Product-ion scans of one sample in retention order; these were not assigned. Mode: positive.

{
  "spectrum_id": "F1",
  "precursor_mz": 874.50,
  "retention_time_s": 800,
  "ions": {"86.097": 64, "120.082": 85, "129.104": 62, "159.091": 100, "416.219": 51, "657.235": 49, "762.909": 48, "763.394": 46, "855.527": 74, "856.761": 50, "857.023": 50, "857.928": 50, "858.735": 48, "859.307": 87, "859.445": 53, "860.477": 47, "864.753": 46, "874.493": 74}
}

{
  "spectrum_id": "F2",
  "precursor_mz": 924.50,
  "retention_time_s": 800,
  "ions": {"120.083": 69, "129.104": 54, "159.093": 51, "204.088": 63, "908.004": 53, "909.340": 58, "909.450": 57, "910.650": 64, "910.831": 58, "911.977": 49, "912.224": 84, "913.334": 100, "914.698": 63, "915.452": 68, "915.648": 55, "915.970": 52, "916.096": 76, "918.473": 59}
}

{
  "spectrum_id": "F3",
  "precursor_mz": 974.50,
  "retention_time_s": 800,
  "ions": {"204.089": 38, "366.144": 62, "416.219": 100, "657.242": 61, "702.344": 55, "936.067": 33, "966.036": 35, "971.964": 51, "972.142": 57, "972.764": 35}
}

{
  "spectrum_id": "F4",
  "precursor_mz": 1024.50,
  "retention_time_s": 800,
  "ions": {"204.087": 55, "366.141": 59, "416.213": 64, "657.232": 78, "1005.216": 92, "1006.759": 98, "1008.243": 96, "1009.148": 61, "1009.665": 98, "1011.070": 62, "1011.190": 71, "1012.668": 100, "1013.425": 57, "1013.847": 58, "1014.084": 62, "1015.402": 65, "1016.461": 74, "1017.053": 57}
}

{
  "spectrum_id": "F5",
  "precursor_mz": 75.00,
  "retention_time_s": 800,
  "ions": {"53.003": 9, "53.038": 5, "58.069": 11, "59.049": 100, "60.080": 4, "61.039": 10, "61.054": 3, "69.044": 10, "70.066": 6, "72.081": 3}
}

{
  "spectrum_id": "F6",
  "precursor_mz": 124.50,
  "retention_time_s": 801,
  "ions": {"58.066": 55, "59.048": 100, "59.071": 15, "61.028": 12, "65.038": 38, "67.053": 11, "69.068": 17, "72.079": 25, "73.063": 25, "77.041": 11, "93.036": 11, "107.071": 15, "114.088": 14, "118.086": 98, "119.065": 12, "119.091": 18, "121.028": 31, "122.092": 21}
}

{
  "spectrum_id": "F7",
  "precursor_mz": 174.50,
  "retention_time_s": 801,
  "ions": {"73.062": 43, "84.959": 46, "91.052": 36, "95.084": 36, "105.067": 38, "107.088": 37, "112.895": 40, "115.053": 34, "123.080": 38, "133.068": 35, "135.044": 62, "135.084": 37, "149.025": 100, "159.076": 40, "161.098": 34, "163.037": 45, "163.120": 68, "170.092": 46}
}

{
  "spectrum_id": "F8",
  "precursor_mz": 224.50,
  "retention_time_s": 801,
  "ions": {"55.055": 27, "67.055": 53, "69.070": 24, "81.071": 53, "83.086": 30, "95.087": 83, "109.102": 48, "133.100": 23, "135.119": 20, "147.117": 28, "149.024": 67, "151.148": 21, "159.066": 28, "175.149": 100, "180.177": 19, "193.159": 75, "205.159": 63, "211.172": 63}
}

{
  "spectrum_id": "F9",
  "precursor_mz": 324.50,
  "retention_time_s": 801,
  "ions": {"112.894": 100, "114.891": 63, "121.101": 58, "133.092": 30, "175.144": 36, "179.106": 46, "221.150": 29, "259.186": 64, "277.221": 28, "283.186": 33, "291.209": 31, "301.137": 45, "314.139": 52, "314.236": 34, "316.249": 42, "318.274": 58, "320.297": 81, "321.294": 50}
}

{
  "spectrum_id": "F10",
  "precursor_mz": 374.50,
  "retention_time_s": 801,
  "ions": {"112.896": 10, "135.082": 42, "149.025": 25, "179.107": 100, "180.110": 14, "199.925": 9, "223.134": 69, "267.005": 12, "333.223": 8, "355.077": 11, "355.137": 7, "355.265": 12, "356.270": 8, "357.220": 8, "363.180": 10, "365.160": 7, "367.193": 9, "371.111": 8}
}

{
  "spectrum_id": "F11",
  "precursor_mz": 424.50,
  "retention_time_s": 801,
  "ions": {"112.898": 35, "127.077": 30, "133.093": 33, "147.065": 30, "207.033": 37, "221.086": 56, "295.106": 100, "341.023": 28, "385.207": 40, "397.224": 32, "401.159": 66, "402.173": 41, "409.192": 68, "410.199": 42, "414.307": 51, "415.159": 42, "415.307": 39, "417.170": 30}
}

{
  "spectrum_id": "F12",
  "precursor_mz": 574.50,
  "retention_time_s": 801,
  "ions": {"341.109": 29, "355.258": 20, "357.277": 48, "359.124": 49, "360.131": 28, "373.273": 19, "381.111": 24, "511.190": 40, "529.204": 64, "547.218": 22, "553.252": 37, "555.276": 24, "559.290": 20, "563.347": 25, "565.223": 100, "566.240": 34, "567.252": 29, "571.250": 22}
}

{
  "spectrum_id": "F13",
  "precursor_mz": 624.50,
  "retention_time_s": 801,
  "ions": {"221.085": 14, "299.138": 14, "355.070": 48, "356.070": 21, "397.079": 100, "398.084": 21, "399.084": 17, "415.316": 31, "603.184": 68, "604.185": 28, "605.276": 37, "607.283": 39, "608.292": 16, "608.371": 14, "610.181": 77, "611.181": 46, "612.183": 40, "613.179": 17}
}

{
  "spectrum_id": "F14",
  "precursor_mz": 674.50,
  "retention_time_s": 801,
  "ions": {"366.145": 18, "429.090": 31, "650.334": 19, "651.307": 29, "653.384": 40, "654.411": 16, "655.243": 26, "657.247": 22, "657.358": 18, "658.415": 33, "659.429": 21, "664.314": 25, "665.332": 100, "666.336": 44, "667.318": 44, "669.193": 30, "671.221": 17, "671.352": 16}
}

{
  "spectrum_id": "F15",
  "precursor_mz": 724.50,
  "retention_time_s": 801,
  "ions": {"120.081": 100, "129.104": 48, "159.092": 44, "416.206": 61, "701.334": 47, "703.320": 51, "703.435": 49, "705.329": 59, "707.351": 57, "708.391": 67, "710.363": 47, "714.189": 57, "715.207": 45, "716.376": 90, "717.317": 41, "719.403": 74, "721.318": 45, "721.391": 49}
}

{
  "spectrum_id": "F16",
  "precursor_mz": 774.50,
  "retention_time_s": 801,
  "ions": {"86.095": 45, "120.079": 80, "129.102": 62, "159.088": 100, "624.330": 34, "719.372": 40, "741.381": 35, "753.426": 42, "758.236": 42, "760.935": 38, "761.391": 53, "762.898": 41, "763.484": 37, "765.365": 49, "766.317": 33, "768.419": 39, "768.564": 36, "770.433": 42}
}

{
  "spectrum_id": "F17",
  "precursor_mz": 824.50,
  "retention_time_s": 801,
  "ions": {"86.097": 55, "120.082": 100, "129.103": 48, "136.077": 35, "159.091": 74, "416.216": 49, "763.402": 36, "804.466": 36, "804.992": 34, "805.734": 36, "806.705": 40, "807.401": 40, "807.903": 43, "809.183": 52, "809.420": 41, "810.297": 36, "811.424": 44, "818.454": 34}
}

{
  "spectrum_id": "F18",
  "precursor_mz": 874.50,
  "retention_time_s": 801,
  "ions": {"86.097": 50, "120.082": 100, "129.103": 42, "159.093": 56, "416.215": 78, "684.348": 38, "702.339": 44, "851.425": 44, "852.843": 46, "855.432": 54, "855.624": 47, "856.500": 41, "856.846": 43, "857.953": 70, "858.986": 49, "859.137": 48, "859.381": 39, "864.477": 44}
}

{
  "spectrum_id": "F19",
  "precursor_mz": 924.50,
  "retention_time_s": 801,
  "ions": {"120.082": 82, "366.147": 63, "909.435": 67, "910.667": 49, "910.817": 100, "911.363": 59, "911.974": 96, "912.146": 63, "912.524": 65, "912.812": 60, "913.246": 57, "913.459": 86, "913.953": 56, "914.650": 72, "914.833": 49, "915.965": 54, "917.033": 50, "917.511": 92}
}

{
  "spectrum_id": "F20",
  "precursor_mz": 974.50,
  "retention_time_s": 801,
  "ions": {"120.080": 36, "204.088": 43, "248.127": 39, "366.140": 65, "416.217": 100, "657.236": 57, "702.340": 80, "969.982": 43, "971.798": 53, "971.978": 75, "972.199": 47, "972.924": 35}
}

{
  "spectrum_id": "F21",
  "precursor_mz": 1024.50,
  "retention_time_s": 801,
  "ions": {"366.144": 67, "416.215": 59, "657.237": 69, "1005.085": 55, "1006.648": 53, "1006.825": 55, "1007.058": 53, "1008.110": 55, "1008.222": 100, "1009.561": 73, "1009.743": 58, "1011.284": 57, "1011.392": 60, "1011.507": 56, "1011.859": 66, "1013.210": 56, "1013.856": 64, "1015.267": 55}
}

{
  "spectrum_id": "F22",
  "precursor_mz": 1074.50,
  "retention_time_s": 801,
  "ions": {"366.141": 100, "657.232": 99, "1050.929": 50, "1051.259": 69, "1051.537": 88, "1052.037": 59, "1052.451": 48, "1052.729": 52, "1052.944": 60, "1053.081": 88, "1053.837": 54, "1054.170": 47, "1060.328": 47, "1067.308": 56}
}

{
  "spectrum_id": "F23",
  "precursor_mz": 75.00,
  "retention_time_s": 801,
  "ions": {"50.014": 2, "51.023": 7, "53.000": 20, "53.038": 5, "59.048": 100, "60.082": 16, "61.027": 19, "65.037": 3, "68.043": 4, "69.042": 14, "70.064": 6, "73.063": 14}
}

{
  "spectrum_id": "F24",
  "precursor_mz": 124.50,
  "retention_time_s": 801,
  "ions": {"58.067": 44, "59.050": 50, "59.072": 24, "65.040": 38, "67.053": 15, "72.082": 18, "73.066": 34, "77.040": 25, "84.081": 12, "91.051": 11, "93.036": 18, "105.075": 16, "108.078": 14, "109.013": 11, "114.094": 11, "115.049": 13, "118.088": 100, "121.030": 50}
}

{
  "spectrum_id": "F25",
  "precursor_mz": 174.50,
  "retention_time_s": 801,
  "ions": {"84.960": 46, "123.078": 79, "128.059": 52, "132.084": 43, "133.102": 45, "135.045": 93, "145.102": 51, "149.026": 100, "150.130": 46, "152.065": 46, "152.146": 52, "153.071": 91, "156.086": 45, "157.103": 43, "159.075": 64, "163.038": 52, "163.125": 74, "170.099": 89}
}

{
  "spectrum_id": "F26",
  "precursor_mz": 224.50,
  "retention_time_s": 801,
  "ions": {"55.055": 25, "67.055": 30, "81.070": 34, "83.086": 30, "93.071": 19, "95.087": 69, "97.101": 22, "109.102": 47, "119.086": 29, "133.102": 35, "149.023": 50, "159.066": 20, "175.149": 100, "176.154": 18, "193.158": 65, "205.157": 57, "211.171": 63, "219.176": 22}
}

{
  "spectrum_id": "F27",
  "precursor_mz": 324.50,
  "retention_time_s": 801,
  "ions": {"112.896": 70, "114.893": 52, "179.101": 73, "197.924": 54, "250.157": 41, "255.201": 54, "257.183": 52, "273.185": 58, "277.214": 59, "299.112": 42, "309.173": 43, "313.222": 62, "316.249": 70, "317.108": 73, "318.277": 73, "320.289": 100, "321.128": 75, "321.291": 71}
}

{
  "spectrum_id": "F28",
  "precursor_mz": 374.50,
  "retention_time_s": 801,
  "ions": {"112.896": 8, "135.079": 34, "149.023": 36, "179.106": 100, "180.112": 9, "223.134": 62, "259.171": 8, "341.103": 9, "351.206": 12, "352.293": 9, "353.177": 11, "355.092": 23, "355.260": 13, "365.151": 18, "367.189": 10, "368.213": 11, "370.206": 9, "371.244": 9}
}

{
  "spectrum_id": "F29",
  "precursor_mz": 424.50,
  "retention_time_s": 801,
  "ions": {"133.091": 44, "185.121": 45, "207.036": 93, "221.085": 100, "295.106": 59, "341.016": 83, "369.114": 37, "384.300": 41, "401.157": 81, "402.169": 42, "408.267": 54, "409.202": 78, "410.212": 72, "411.207": 35, "411.244": 43, "413.255": 47, "414.298": 49, "417.327": 41}
}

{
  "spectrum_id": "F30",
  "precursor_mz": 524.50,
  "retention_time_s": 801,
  "ions": {"147.065": 22, "221.082": 24, "281.048": 100, "282.050": 37, "464.278": 27, "501.291": 20, "503.103": 29, "504.101": 26, "510.316": 49, "512.328": 38, "513.208": 27, "513.339": 22, "514.289": 22, "515.323": 22, "519.134": 26, "520.125": 22, "520.326": 31, "521.316": 31}
}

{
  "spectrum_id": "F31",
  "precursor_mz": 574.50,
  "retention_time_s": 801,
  "ions": {"341.115": 41, "355.265": 48, "357.279": 45, "359.126": 42, "360.118": 27, "373.275": 48, "381.110": 23, "511.197": 44, "529.210": 52, "530.213": 27, "547.220": 36, "548.214": 25, "555.246": 22, "563.357": 22, "565.233": 100, "566.234": 51, "566.331": 26, "571.281": 21}
}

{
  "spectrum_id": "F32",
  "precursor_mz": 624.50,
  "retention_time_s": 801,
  "ions": {"299.143": 20, "355.069": 53, "397.083": 100, "398.084": 20, "399.088": 24, "415.319": 29, "433.327": 20, "603.185": 64, "604.179": 25, "605.281": 41, "607.283": 33, "610.186": 80, "611.188": 53, "612.182": 48, "615.442": 18, "618.275": 23, "619.498": 18, "621.352": 26}
}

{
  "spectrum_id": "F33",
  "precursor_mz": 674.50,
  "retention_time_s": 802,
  "ions": {"274.091": 23, "366.141": 30, "429.090": 28, "651.271": 33, "651.353": 49, "653.383": 32, "655.267": 23, "657.234": 94, "658.247": 39, "658.416": 47, "659.412": 33, "660.311": 23, "664.307": 37, "665.331": 100, "666.344": 38, "669.195": 30, "670.398": 24, "671.209": 27}
}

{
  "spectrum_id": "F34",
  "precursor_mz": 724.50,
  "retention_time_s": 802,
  "ions": {"120.079": 93, "129.101": 56, "130.063": 52, "159.092": 53, "701.278": 55, "702.349": 58, "703.299": 55, "704.379": 63, "705.141": 48, "705.347": 100, "706.345": 64, "709.353": 55, "711.327": 48, "717.412": 75, "720.410": 52, "721.217": 89, "721.361": 61, "722.195": 58}
}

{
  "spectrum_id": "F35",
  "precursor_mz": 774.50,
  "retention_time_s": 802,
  "ions": {"70.064": 49, "86.096": 67, "120.080": 100, "129.101": 65, "159.091": 80, "648.337": 40, "683.875": 55, "696.386": 42, "750.678": 40, "758.210": 37, "760.229": 35, "762.895": 80, "763.393": 56, "764.258": 41, "766.564": 56, "767.319": 50, "769.390": 36, "771.288": 49}
}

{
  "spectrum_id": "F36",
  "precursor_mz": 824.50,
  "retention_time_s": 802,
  "ions": {"70.066": 45, "86.097": 70, "120.081": 100, "129.102": 70, "136.076": 47, "159.090": 89, "416.216": 66, "567.317": 46, "762.904": 53, "763.413": 49, "805.430": 60, "809.015": 76, "809.859": 55, "810.314": 67, "811.917": 44, "814.913": 44, "818.425": 71, "821.773": 53}
}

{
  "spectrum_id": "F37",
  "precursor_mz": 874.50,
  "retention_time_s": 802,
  "ions": {"86.096": 53, "120.082": 100, "129.103": 62, "136.077": 45, "159.093": 69, "366.143": 46, "416.214": 96, "702.338": 60, "854.333": 49, "855.471": 44, "855.641": 58, "857.410": 46, "859.388": 90, "860.495": 85, "861.212": 54, "863.504": 48, "865.437": 53, "868.453": 62}
}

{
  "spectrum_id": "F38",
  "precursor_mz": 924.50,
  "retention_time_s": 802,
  "ions": {"120.082": 39, "129.103": 31, "416.217": 35, "906.695": 29, "908.149": 33, "909.555": 48, "910.563": 31, "910.978": 33, "912.126": 100, "912.447": 30, "913.287": 35, "913.504": 62, "913.999": 49, "914.288": 29, "914.477": 41, "914.742": 34, "915.219": 41, "917.406": 71}
}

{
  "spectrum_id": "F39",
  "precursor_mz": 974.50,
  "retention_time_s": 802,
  "ions": {"120.081": 36, "366.139": 48, "416.214": 100, "657.239": 34, "702.341": 59, "969.924": 36, "971.276": 36, "971.495": 31, "972.082": 40, "972.256": 31, "972.934": 36}
}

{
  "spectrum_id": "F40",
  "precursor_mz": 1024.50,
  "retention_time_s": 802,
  "ions": {"204.087": 46, "366.144": 59, "416.218": 60, "657.239": 65, "1002.180": 41, "1005.980": 52, "1006.727": 83, "1006.873": 49, "1008.153": 50, "1008.875": 49, "1009.677": 100, "1010.426": 49, "1010.947": 49, "1011.079": 74, "1011.288": 49, "1011.405": 50, "1012.509": 55, "1015.467": 86}
}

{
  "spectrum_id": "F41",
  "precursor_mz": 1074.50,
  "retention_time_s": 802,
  "ions": {"204.089": 50, "274.090": 54, "366.139": 93, "657.231": 100, "1051.403": 56, "1051.471": 45, "1052.779": 48, "1053.026": 47, "1053.145": 62, "1053.526": 48, "1055.373": 74, "1056.532": 44, "1066.625": 43, "1069.365": 55}
}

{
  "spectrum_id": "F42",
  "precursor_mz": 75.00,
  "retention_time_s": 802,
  "ions": {"50.016": 3, "51.020": 7, "53.002": 15, "53.040": 3, "55.052": 7, "58.073": 7, "59.050": 100, "60.048": 6, "60.082": 8, "61.029": 12, "61.056": 3, "65.039": 3, "67.056": 4, "69.045": 12, "70.068": 4, "72.046": 3, "72.079": 2, "73.068": 2}
}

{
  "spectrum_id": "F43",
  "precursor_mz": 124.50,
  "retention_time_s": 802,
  "ions": {"58.066": 40, "59.049": 45, "59.073": 8, "65.039": 29, "72.080": 16, "73.068": 16, "77.039": 14, "78.033": 7, "91.057": 7, "93.059": 9, "106.064": 10, "107.079": 9, "108.059": 10, "114.092": 12, "118.088": 100, "120.079": 8, "121.031": 27, "122.093": 10}
}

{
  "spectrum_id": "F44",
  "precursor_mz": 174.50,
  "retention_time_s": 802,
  "ions": {"84.960": 32, "93.066": 32, "112.896": 28, "117.062": 41, "130.064": 26, "133.063": 37, "135.043": 37, "135.115": 34, "143.083": 40, "149.022": 80, "153.071": 54, "156.088": 64, "157.095": 25, "158.160": 29, "162.115": 29, "163.041": 100, "163.114": 26, "170.100": 34}
}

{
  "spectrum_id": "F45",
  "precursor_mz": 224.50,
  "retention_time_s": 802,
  "ions": {"55.053": 29, "67.053": 41, "69.068": 14, "81.069": 38, "83.084": 20, "93.069": 15, "95.085": 77, "109.101": 46, "119.085": 19, "133.101": 26, "149.022": 51, "159.067": 22, "175.148": 100, "180.172": 16, "193.159": 63, "205.159": 22, "211.169": 51, "220.182": 15}
}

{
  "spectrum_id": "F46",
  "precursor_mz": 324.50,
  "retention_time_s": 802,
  "ions": {"112.897": 97, "133.083": 55, "144.097": 45, "179.110": 93, "197.929": 51, "207.121": 46, "228.224": 66, "255.196": 53, "261.182": 43, "283.167": 49, "291.222": 68, "303.187": 51, "307.198": 44, "316.240": 87, "317.123": 80, "318.282": 100, "320.299": 100, "321.128": 67}
}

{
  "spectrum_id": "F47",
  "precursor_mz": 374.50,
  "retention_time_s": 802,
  "ions": {"129.057": 11, "135.079": 41, "149.023": 30, "179.106": 100, "180.110": 12, "221.142": 11, "223.131": 68, "224.135": 11, "351.202": 12, "353.269": 10, "355.069": 26, "355.259": 18, "357.077": 10, "357.265": 12, "365.165": 18, "366.179": 15, "369.199": 13, "371.225": 12}
}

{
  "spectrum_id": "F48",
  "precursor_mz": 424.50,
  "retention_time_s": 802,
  "ions": {"177.113": 39, "185.113": 38, "207.031": 52, "221.083": 100, "295.103": 80, "296.102": 43, "385.148": 47, "385.233": 44, "401.151": 78, "402.177": 43, "405.212": 50, "409.196": 55, "411.225": 66, "413.227": 46, "414.293": 46, "415.249": 46, "415.313": 46, "416.228": 87}
}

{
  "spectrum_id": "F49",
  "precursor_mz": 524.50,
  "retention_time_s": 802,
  "ions": {"147.067": 28, "281.051": 100, "282.054": 37, "326.964": 24, "415.033": 28, "464.278": 33, "482.306": 16, "500.308": 20, "503.108": 44, "504.112": 22, "504.268": 26, "505.332": 16, "510.317": 31, "512.334": 30, "519.129": 26, "520.308": 23, "521.139": 25, "521.312": 31}
}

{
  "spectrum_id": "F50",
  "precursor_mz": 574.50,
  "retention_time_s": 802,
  "ions": {"207.115": 23, "341.115": 39, "355.269": 25, "357.280": 27, "359.124": 71, "373.275": 34, "381.111": 27, "511.196": 41, "529.211": 81, "530.217": 23, "547.217": 27, "555.314": 23, "559.305": 20, "565.228": 100, "566.234": 33, "567.303": 25, "569.294": 21, "571.278": 30}
}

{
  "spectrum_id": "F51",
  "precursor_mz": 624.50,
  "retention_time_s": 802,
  "ions": {"299.145": 15, "355.073": 31, "356.073": 15, "357.070": 14, "397.080": 100, "398.087": 25, "399.079": 14, "415.322": 31, "603.187": 62, "604.195": 20, "605.274": 30, "607.284": 26, "610.184": 69, "611.190": 30, "612.195": 31, "613.429": 14, "617.263": 16, "620.386": 13}
}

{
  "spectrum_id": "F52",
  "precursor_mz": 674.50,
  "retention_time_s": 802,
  "ions": {"429.084": 26, "649.248": 27, "651.346": 64, "653.369": 56, "654.406": 30, "657.237": 100, "658.226": 30, "658.415": 41, "659.296": 30, "661.309": 27, "663.310": 27, "664.301": 39, "665.239": 29, "665.327": 90, "666.253": 28, "666.326": 44, "667.330": 27, "669.325": 40}
}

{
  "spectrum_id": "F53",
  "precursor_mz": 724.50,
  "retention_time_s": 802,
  "ions": {"86.095": 38, "120.080": 61, "159.092": 44, "416.209": 71, "515.108": 50, "556.279": 38, "651.309": 36, "702.327": 54, "703.306": 100, "703.435": 54, "705.292": 49, "707.307": 76, "707.407": 51, "714.203": 59, "717.339": 62, "718.449": 38, "719.223": 37, "720.246": 39}
}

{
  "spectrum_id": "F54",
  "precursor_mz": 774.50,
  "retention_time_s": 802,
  "ions": {"70.063": 44, "86.096": 43, "120.081": 100, "129.102": 54, "159.093": 92, "416.222": 38, "753.378": 48, "758.232": 36, "758.565": 41, "759.424": 36, "759.581": 43, "760.207": 57, "761.959": 41, "762.624": 40, "762.900": 41, "763.409": 70, "772.457": 40, "772.866": 40}
}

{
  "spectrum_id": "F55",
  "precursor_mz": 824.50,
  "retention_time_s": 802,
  "ions": {"86.097": 52, "120.081": 100, "129.104": 51, "159.093": 61, "248.127": 33, "416.214": 38, "684.350": 34, "702.352": 34, "783.424": 33, "805.646": 43, "806.699": 37, "807.278": 36, "807.914": 49, "809.228": 37, "809.407": 35, "809.515": 33, "815.067": 51, "815.448": 34}
}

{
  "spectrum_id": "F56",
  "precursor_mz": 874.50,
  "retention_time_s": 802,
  "ions": {"86.098": 57, "120.081": 100, "159.092": 76, "416.215": 68, "783.928": 49, "854.182": 55, "855.641": 64, "855.747": 48, "856.688": 70, "857.911": 55, "858.044": 90, "860.474": 67, "861.811": 78, "862.956": 49, "864.250": 54, "864.543": 49, "872.429": 49}
}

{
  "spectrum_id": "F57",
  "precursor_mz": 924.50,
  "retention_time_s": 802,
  "ions": {"120.082": 79, "129.103": 53, "204.090": 53, "366.143": 56, "416.214": 63, "909.286": 69, "910.290": 53, "910.767": 98, "911.764": 59, "912.063": 91, "912.857": 100, "913.325": 70, "913.461": 70, "914.669": 59, "914.987": 61, "916.016": 64, "917.372": 52, "918.503": 53}
}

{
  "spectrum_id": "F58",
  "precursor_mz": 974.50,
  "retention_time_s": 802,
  "ions": {"120.080": 28, "366.140": 41, "416.211": 100, "417.214": 26, "657.242": 39, "702.334": 46, "815.430": 29, "970.529": 31, "972.059": 51}
}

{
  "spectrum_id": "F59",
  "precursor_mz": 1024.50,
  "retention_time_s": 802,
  "ions": {"366.138": 54, "416.212": 58, "657.225": 40, "1005.135": 41, "1006.643": 49, "1006.729": 45, "1006.844": 45, "1007.053": 46, "1008.233": 55, "1008.486": 65, "1009.528": 51, "1009.855": 42, "1011.005": 53, "1011.183": 64, "1011.363": 100, "1012.456": 67, "1013.516": 49, "1014.565": 43}
}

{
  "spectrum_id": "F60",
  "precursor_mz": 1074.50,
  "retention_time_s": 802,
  "ions": {"366.139": 90, "657.236": 100, "1050.817": 59, "1051.382": 74, "1052.314": 66, "1052.843": 57, "1053.079": 56, "1053.406": 52, "1054.232": 55, "1054.531": 67, "1054.668": 52, "1060.568": 49, "1066.256": 50, "1067.670": 56}
}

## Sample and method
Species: Homo sapiens
Acquired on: TripleTOF 5600+
Sample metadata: material: serum; clinical group: NASH without carcinoma; method: SWATH positive mode
Project: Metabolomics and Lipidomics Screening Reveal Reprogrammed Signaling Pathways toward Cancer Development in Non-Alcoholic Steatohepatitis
